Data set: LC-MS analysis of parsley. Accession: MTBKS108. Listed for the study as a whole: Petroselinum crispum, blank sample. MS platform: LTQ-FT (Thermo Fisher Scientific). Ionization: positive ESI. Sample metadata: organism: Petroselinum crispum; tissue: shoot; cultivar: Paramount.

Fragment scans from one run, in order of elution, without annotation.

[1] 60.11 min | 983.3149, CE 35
Very strong [over 50%]	519.0840
Strong [20 to 50%]	735.2156
Medium [5 to 20%]	313.2308
Weak [up to 5%]	271.0044 / 349.1502 / 367.0318 / 384.9941 / 403.2183 / 432.8829 / 475.1780 / 571.1851 / 717.2543 / 819.1149 / 965.0302

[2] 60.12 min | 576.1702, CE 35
Very strong [over 50%]	394.9418
Strong [20 to 50%]	557.3968 / 558.4094
Medium [5 to 20%]	359.0148 / 369.1801 / 411.2695 / 531.1586 / 543.0590 / 559.0267 / 566.3013
Weak [up to 5%]	175.0469 / 211.0504 / 375.1666 / 527.1762

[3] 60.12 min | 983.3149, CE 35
Very strong [over 50%]	519.0481 / 520.1208
Strong [20 to 50%]	736.2959
Medium [5 to 20%]	313.2918 / 367.3262 / 386.2292 / 572.1733 / 735.3715 / 820.1241
Weak [up to 5%]	296.1804 / 385.2355 / 804.2349 / 821.6591 / 882.3473

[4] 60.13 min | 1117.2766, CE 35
Very strong [over 50%]	617.3425 / 1102.9624
Strong [20 to 50%]	585.0352 / 730.5401 / 1073.9283
Medium [5 to 20%]	362.3560 / 447.1379 / 459.4791 / 599.3010 / 793.0005 / 936.4585 / 1035.1877 / 1072.1885 / 1096.8844

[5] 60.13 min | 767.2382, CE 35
Very strong [over 50%]	605.3670 / 749.2073
Strong [20 to 50%]	301.0314 / 575.1162
Medium [5 to 20%]	271.2063 / 301.9622 / 302.8650 / 423.3113 / 519.0126 / 549.1165 / 561.0991 / 645.1786 / 712.9263 / 731.2915

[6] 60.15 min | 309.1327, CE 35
Very strong [over 50%]	213.0752
Strong [20 to 50%]	203.0984
Medium [5 to 20%]	199.0749 / 217.1012 / 229.1488 / 245.1146 / 263.0929 / 273.1077
Weak [up to 5%]	119.0634 / 185.1425 / 211.0851 / 227.1062 / 255.0772 / 291.1792

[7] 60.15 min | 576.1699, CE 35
Very strong [over 50%]	395.1849
Strong [20 to 50%]	557.3293 / 558.5193
Medium [5 to 20%]	255.0882 / 359.2403 / 368.2097 / 383.4564 / 446.0422 / 501.1454 / 529.0299 / 541.1224 / 559.2656
Weak [up to 5%]	271.2684 / 320.3627

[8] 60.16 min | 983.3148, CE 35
Very strong [over 50%]	519.0894 / 520.1318
Strong [20 to 50%]	736.2183
Medium [5 to 20%]	313.0596 / 349.1527 / 367.0374 / 404.1093 / 433.3387 / 525.9552 / 717.3749 / 819.1891 / 820.2607 / 821.4417 / 966.2671

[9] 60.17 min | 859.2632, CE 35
Very strong [over 50%]	271.1217 / 519.0453
Medium [5 to 20%]	433.1066 / 611.2586
Weak [up to 5%]	313.1889 / 501.1241 / 521.1078 / 593.1052

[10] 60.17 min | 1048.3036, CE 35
Very strong [over 50%]	685.4686 / 753.2968 / 959.9104 / 986.3967
Strong [20 to 50%]	518.9069 / 713.9142 / 867.5979 / 885.0516 / 942.3004 / 994.7158 / 1013.8513 / 1029.2754 / 1030.5978 / 1031.6674

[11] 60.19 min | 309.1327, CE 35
Very strong [over 50%]	213.0169
Strong [20 to 50%]	203.0739
Medium [5 to 20%]	199.1219 / 217.0964 / 229.0670 / 245.1179 / 263.1186 / 273.1553
Weak [up to 5%]	119.1002 / 185.1122 / 197.0786 / 227.0674 / 255.0557 / 291.2404

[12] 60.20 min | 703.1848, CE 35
Very strong [over 50%]	490.8804
Strong [20 to 50%]	685.1828
Medium [5 to 20%]	255.2473 / 436.2189 / 443.3316 / 454.7922 / 455.4530 / 473.0879 / 527.0561 / 545.5275 / 620.7452 / 665.3648 / 679.7739 / 684.1951

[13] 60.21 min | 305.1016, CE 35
Very strong [over 50%]	202.9721

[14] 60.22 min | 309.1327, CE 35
Very strong [over 50%]	213.0864
Strong [20 to 50%]	203.1332
Medium [5 to 20%]	199.1095 / 217.0905 / 229.0531 / 245.1281 / 273.1360
Weak [up to 5%]	119.0525 / 226.9818 / 255.0348 / 263.0541 / 291.1720

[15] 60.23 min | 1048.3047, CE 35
Very strong [over 50%]	560.2872 / 569.2756 / 839.2584 / 885.4514 / 965.7036 / 1029.2687
Strong [20 to 50%]	427.2623 / 455.0884 / 540.7623 / 692.4680 / 829.7874 / 894.1031 / 1015.3708

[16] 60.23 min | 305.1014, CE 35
Very strong [over 50%]	202.9323

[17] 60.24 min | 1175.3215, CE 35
Very strong [over 50%]	539.3777 / 821.7249 / 850.2297
Strong [20 to 50%]	1013.0038

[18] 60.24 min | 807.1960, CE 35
Very strong [over 50%]	271.1108 / 519.0208 / 788.4703
Strong [20 to 50%]	460.4113 / 558.8763 / 577.1478 / 595.0502 / 672.1135 / 733.2691 / 763.3261 / 789.2704
Medium [5 to 20%]	645.2321 / 710.2656 / 744.5552

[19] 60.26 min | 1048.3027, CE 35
Very strong [over 50%]	529.7817 / 685.1866 / 1030.2075
Strong [20 to 50%]	337.2886 / 738.3444 / 757.4772 / 837.7358 / 848.7133 / 884.2144 / 885.4836 / 886.5247 / 1012.5616 / 1029.5508

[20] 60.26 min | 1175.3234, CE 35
Very strong [over 50%]	814.1133 / 846.6198 / 1156.2859
Strong [20 to 50%]	616.5726 / 687.5333 / 802.9198 / 951.7188 / 1088.6013 / 1103.1245 / 1136.6030

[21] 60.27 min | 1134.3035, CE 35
Very strong [over 50%]	1020.1719
Strong [20 to 50%]	496.2151 / 557.7084 / 1103.3997
Medium [5 to 20%]	714.7919 / 997.7723 / 1049.3804 / 1073.1121

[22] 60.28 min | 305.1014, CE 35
Very strong [over 50%]	202.9887

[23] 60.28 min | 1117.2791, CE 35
Very strong [over 50%]	617.5009
Strong [20 to 50%]	405.1888 / 618.3146
Medium [5 to 20%]	693.7233 / 714.1573 / 942.2211 / 983.6519 / 999.1510 / 1099.4437 / 1100.8479

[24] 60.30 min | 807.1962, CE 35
Very strong [over 50%]	519.2458 / 788.9477
Medium [5 to 20%]	271.3270 / 391.4763 / 439.2964 / 540.8004 / 541.7810 / 559.1490 / 594.8853 / 595.5070 / 598.1392 / 609.2385 / 753.1080 / 785.0919

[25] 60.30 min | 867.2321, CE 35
Very strong [over 50%]	848.5640
Strong [20 to 50%]	271.0530 / 369.2871 / 702.0159 / 718.7697
Medium [5 to 20%]	248.9868 / 385.2888 / 388.2664 / 619.1543 / 704.2225 / 749.0458 / 785.7289 / 823.5428 / 849.5804

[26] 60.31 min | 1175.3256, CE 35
Very strong [over 50%]	527.3385 / 675.6432 / 784.2064 / 862.3086 / 875.5853 / 990.4060 / 1011.4896 / 1131.4509
Strong [20 to 50%]	893.3662 / 1012.3778

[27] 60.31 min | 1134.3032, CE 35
Very strong [over 50%]	1051.3374 / 1116.8552
Strong [20 to 50%]	436.1295 / 602.6470 / 604.2738 / 712.1571 / 954.5402 / 966.3247

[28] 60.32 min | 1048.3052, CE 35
Very strong [over 50%]	850.4142 / 868.5964 / 1030.1731 / 1031.0615
Strong [20 to 50%]	392.2634 / 823.6661 / 857.2980 / 937.8424 / 955.4677 / 958.4078 / 987.3344 / 1005.5808 / 1012.8442

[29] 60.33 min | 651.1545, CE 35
Very strong [over 50%]	271.1093 / 519.1038
Medium [5 to 20%]	565.1307
Weak [up to 5%]	433.1558 / 475.1491

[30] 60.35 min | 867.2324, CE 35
Very strong [over 50%]	271.0299 / 732.9882 / 849.1974
Strong [20 to 50%]	426.9086 / 519.3765 / 575.5770 / 629.2928 / 690.7272 / 705.1496 / 722.8333 / 807.0964 / 816.9218 / 822.6049 / 823.5423

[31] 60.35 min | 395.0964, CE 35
Very strong [over 50%]	147.0020
Strong [20 to 50%]	377.1923
Medium [5 to 20%]	119.0010 / 231.0240 / 291.1069
Weak [up to 5%]	126.9286 / 164.8987 / 212.9842 / 273.2140 / 335.3511

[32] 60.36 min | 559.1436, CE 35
Very strong [over 50%]	540.2376 / 541.2166
Strong [20 to 50%]	311.1340 / 315.1874 / 477.7740 / 515.0261 / 522.9410 / 523.8187 / 535.5402
Medium [5 to 20%]	381.0162 / 387.1146 / 396.8369 / 427.3361 / 499.3536

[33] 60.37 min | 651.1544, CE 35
Very strong [over 50%]	270.9942 / 519.0494
Medium [5 to 20%]	565.0269
Weak [up to 5%]	403.1863 / 433.0278 / 475.2098

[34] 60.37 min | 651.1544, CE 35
Very strong [over 50%]	271.0880 / 272.0690 / 520.0995
Strong [20 to 50%]	519.1460
Medium [5 to 20%]	434.1653 / 566.1207
Weak [up to 5%]	433.0931 / 476.1698 / 565.0977

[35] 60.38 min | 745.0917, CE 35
Very strong [over 50%]	703.9134
Strong [20 to 50%]	721.5439
Weak [up to 5%]	532.2498 / 571.8598 / 655.7794 / 673.8580

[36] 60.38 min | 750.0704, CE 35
Very strong [over 50%]	703.9585
Medium [5 to 20%]	721.6951
Weak [up to 5%]	271.0944 / 572.0298 / 673.9164 / 720.9346

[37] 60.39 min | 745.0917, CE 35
Very strong [over 50%]	704.3708 / 705.0087
Strong [20 to 50%]	722.3659
Medium [5 to 20%]	674.9241
Weak [up to 5%]	271.1236 / 438.2683 / 456.0759 / 571.9360 / 583.3022 / 687.1917 / 723.3405 / 726.9524 / 728.1755 / 728.8078

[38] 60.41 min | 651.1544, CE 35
Very strong [over 50%]	271.0409 / 272.0240 / 520.0884
Strong [20 to 50%]	519.2969
Medium [5 to 20%]	434.1371
Weak [up to 5%]	475.0811 / 476.0591 / 502.2471 / 565.6381 / 566.3295 / 634.0993

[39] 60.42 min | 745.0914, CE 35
Very strong [over 50%]	704.0048
Medium [5 to 20%]	419.4041 / 431.3585 / 436.2093 / 532.0588 / 582.8676 / 673.9866 / 700.3115 / 721.1639 / 721.8932 / 726.1236 / 727.1926
Weak [up to 5%]	579.9886 / 581.0526

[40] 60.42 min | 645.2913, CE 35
Very strong [over 50%]	613.1702
Medium [5 to 20%]	522.2430
Weak [up to 5%]	301.2224 / 448.2091 / 490.2440 / 595.3325

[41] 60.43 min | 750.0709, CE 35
Very strong [over 50%]	271.1695
Strong [20 to 50%]	519.3051
Medium [5 to 20%]	272.0812 / 432.9727 / 433.7778 / 518.7006 / 520.1911 / 703.9172 / 705.2019 / 713.3519 / 731.3309
Weak [up to 5%]	391.2837 / 487.8917 / 649.0181

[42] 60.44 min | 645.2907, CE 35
Very strong [over 50%]	613.1940
Medium [5 to 20%]	522.1924
Weak [up to 5%]	448.2109 / 490.2844 / 595.3151

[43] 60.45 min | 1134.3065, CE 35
Very strong [over 50%]	839.6223 / 1097.4111 / 1098.5974 / 1109.5916 / 1115.6403
Strong [20 to 50%]	664.6230 / 830.9495 / 894.6528 / 1114.9594 / 1116.4918

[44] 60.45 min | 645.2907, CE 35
Very strong [over 50%]	614.1968
Medium [5 to 20%]	523.1686
Weak [up to 5%]	491.1655 / 596.1936

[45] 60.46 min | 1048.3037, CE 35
Very strong [over 50%]	463.4345 / 501.8016 / 713.2959 / 887.3468 / 983.3284 / 1005.7954 / 1030.2700
Strong [20 to 50%]	582.2371 / 664.3754 / 827.3440 / 879.8199 / 914.7521 / 1004.3511 / 1031.2167

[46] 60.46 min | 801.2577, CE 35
Very strong [over 50%]	271.1160 / 301.1235 / 783.2006
Strong [20 to 50%]	421.1750 / 632.9743 / 651.3724
Medium [5 to 20%]	286.1167 / 403.1906 / 445.1497 / 519.0802 / 534.3273 / 639.3362 / 668.9415 / 740.5689

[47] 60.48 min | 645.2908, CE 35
Very strong [over 50%]	613.1933
Medium [5 to 20%]	522.1860
Weak [up to 5%]	448.1498 / 490.2458 / 492.1805 / 595.2281

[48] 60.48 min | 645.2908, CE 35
Very strong [over 50%]	614.3802
Strong [20 to 50%]	613.7096
Medium [5 to 20%]	523.2098
Weak [up to 5%]	449.2106 / 491.2141 / 522.2291 / 596.1801

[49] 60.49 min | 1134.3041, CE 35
Very strong [over 50%]	877.7698
Strong [20 to 50%]	970.7201 / 1090.0516
Medium [5 to 20%]	536.1263 / 1054.2017

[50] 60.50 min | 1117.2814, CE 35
Very strong [over 50%]	617.0911 / 704.8981 / 705.8701 / 859.2178 / 1019.5898
Strong [20 to 50%]	648.8449 / 656.3130 / 860.0480 / 872.9810 / 941.6108 / 1037.2806 / 1058.5415 / 1073.4246
Medium [5 to 20%]	936.4972

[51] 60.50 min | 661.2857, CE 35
Very strong [over 50%]	538.1965 / 629.2465
Strong [20 to 50%]	643.2404
Medium [5 to 20%]	325.2098 / 464.1887 / 496.1751 / 506.3281 / 508.1722 / 585.2906 / 611.2328
Weak [up to 5%]	356.6968 / 522.0723 / 526.2319 / 617.4233

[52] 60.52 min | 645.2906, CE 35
Very strong [over 50%]	614.2662
Medium [5 to 20%]	523.2385 / 613.4777
Weak [up to 5%]	449.2776 / 491.2108 / 596.4069

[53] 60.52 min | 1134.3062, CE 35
Very strong [over 50%]	565.1053 / 901.5292 / 1104.3553 / 1116.3036
Strong [20 to 50%]	1095.4023

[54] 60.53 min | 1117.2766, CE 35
Very strong [over 50%]	378.4117 / 585.3188 / 617.3048 / 650.1585 / 810.7181 / 859.9513 / 1073.1805 / 1081.6606 / 1103.6957
Strong [20 to 50%]	457.2227 / 697.0210 / 697.8300 / 810.0892 / 989.5475

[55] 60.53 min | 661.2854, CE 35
Very strong [over 50%]	538.0762 / 629.1996
Strong [20 to 50%]	508.2705 / 643.2195
Medium [5 to 20%]	325.1865 / 356.9609 / 464.3234 / 496.2304 / 506.1753 / 524.2320 / 585.3223 / 611.2293
Weak [up to 5%]	476.3829 / 617.4311

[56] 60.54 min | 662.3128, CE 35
Very strong [over 50%]	533.2824
Strong [20 to 50%]	587.4323
Medium [5 to 20%]	305.1451 / 387.0736 / 515.3650 / 539.2880 / 630.2376 / 644.3615
Weak [up to 5%]	289.2166 / 331.2007 / 458.0927 / 538.2943 / 562.2287 / 586.4817

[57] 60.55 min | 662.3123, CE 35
Very strong [over 50%]	533.1604
Strong [20 to 50%]	587.2908
Medium [5 to 20%]	305.1232 / 331.1941 / 387.0892 / 515.2969 / 539.0511 / 629.3965 / 630.3159 / 644.1950
Weak [up to 5%]	289.1218 / 458.1548 / 538.2102 / 562.3159

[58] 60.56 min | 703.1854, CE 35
Very strong [over 50%]	491.0882 / 685.3025
Strong [20 to 50%]	540.9551 / 645.2709
Medium [5 to 20%]	401.4246 / 409.1596 / 473.0809 / 568.2145 / 617.5715 / 621.0296 / 670.4811 / 671.2353 / 684.4747 / 686.1533

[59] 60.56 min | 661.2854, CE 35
Very strong [over 50%]	538.2652 / 629.2079
Strong [20 to 50%]	643.1953
Medium [5 to 20%]	325.1114 / 357.1112 / 464.2492 / 496.2573 / 506.1370 / 508.2452 / 537.6368 / 585.2570 / 611.2552
Weak [up to 5%]	359.0306 / 522.2049

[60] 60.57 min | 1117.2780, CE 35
Very strong [over 50%]	617.3821 / 1099.4614
Strong [20 to 50%]	704.6430 / 828.6605 / 859.2020 / 1073.3428
Medium [5 to 20%]	440.2848 / 682.9455 / 684.2719 / 745.0880 / 861.0345 / 1031.5750 / 1055.8699 / 1057.6724
